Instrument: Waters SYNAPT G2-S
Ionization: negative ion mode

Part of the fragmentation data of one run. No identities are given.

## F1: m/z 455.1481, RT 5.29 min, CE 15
m/z (Th),norm. int.
149.059,10
174.033,12
202.098,12
217.122,13
220.107,13
221.115,14
229.086,21
235.131,67
236.140,8
261.113,30
279.121,100
280.123,24
411.172,7
455.148,19

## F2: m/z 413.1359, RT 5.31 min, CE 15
m/z (Th),norm. int.
85.028,5
113.024,8
126.019,5
138.963,2
345.125,2
345.151,100
346.154,13

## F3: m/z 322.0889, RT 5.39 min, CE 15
m/z (Th),norm. int.
58.958,8
108.047,19
131.038,36
145.051,12
146.061,100
147.065,11
153.970,11
198.110,8
204.916,6
207.859,8
213.852,10
243.100,8
277.138,8
279.063,10

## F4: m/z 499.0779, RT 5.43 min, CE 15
m/z (Th),norm. int.
257.171,53
274.908,43
282.044,47
300.176,38
301.071,44
302.834,33
308.029,70
317.861,39
323.855,60
324.048,46
372.806,43
429.213,100
430.209,57
433.206,33

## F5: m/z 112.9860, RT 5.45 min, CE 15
m/z (Th),norm. int.
93.194,100

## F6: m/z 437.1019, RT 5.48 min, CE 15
m/z (Th),norm. int.
118.966,11
149.061,25
169.886,9
173.061,23
189.054,10
193.036,9
217.087,10
261.076,100
262.075,25
262.121,13
263.080,14
370.168,8
374.103,11
394.259,8

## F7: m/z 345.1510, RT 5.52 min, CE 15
m/z (Th),norm. int.
57.034,100
81.103,77
115.001,57
151.038,52
171.941,48
217.036,70
219.040,65
240.978,48
252.895,80
257.186,75
302.142,65
345.146,38

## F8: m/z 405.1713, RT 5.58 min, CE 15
m/z (Th),norm. int.
85.030,40
87.008,62
99.008,36
124.004,62
136.051,44
145.966,36
151.116,60
284.109,36
337.076,44
339.170,67
361.184,38
387.158,65
388.165,38
405.166,100

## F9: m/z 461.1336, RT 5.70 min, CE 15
m/z (Th),norm. int.
85.030,2
113.024,3
121.066,3
149.060,44
150.063,6
163.075,3
218.129,5
219.137,4
262.117,4
263.123,2
285.106,29
286.110,5
381.122,2
461.134,100

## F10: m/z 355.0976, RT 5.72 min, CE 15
m/z (Th),norm. int.
83.014,62
137.022,43
141.054,59
151.922,54
161.058,41
191.029,59
204.102,65
221.078,43
228.871,62
241.874,49
243.032,100
247.978,65
278.051,65
297.080,81

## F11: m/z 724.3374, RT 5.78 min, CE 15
m/z (Th),norm. int.
145.934,62
151.921,36
247.018,47
345.764,36
389.077,36
441.118,74
442.108,38
461.131,60
505.117,55
507.144,45
564.296,55
625.119,100
668.339,40
680.298,47

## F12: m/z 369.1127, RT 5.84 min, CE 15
m/z (Th),norm. int.
85.029,4
135.045,24
163.040,100
164.039,5
164.044,3
175.023,4
178.063,37
193.085,24
194.089,8
221.766,10
221.827,4
222.137,4
233.862,2
239.731,2
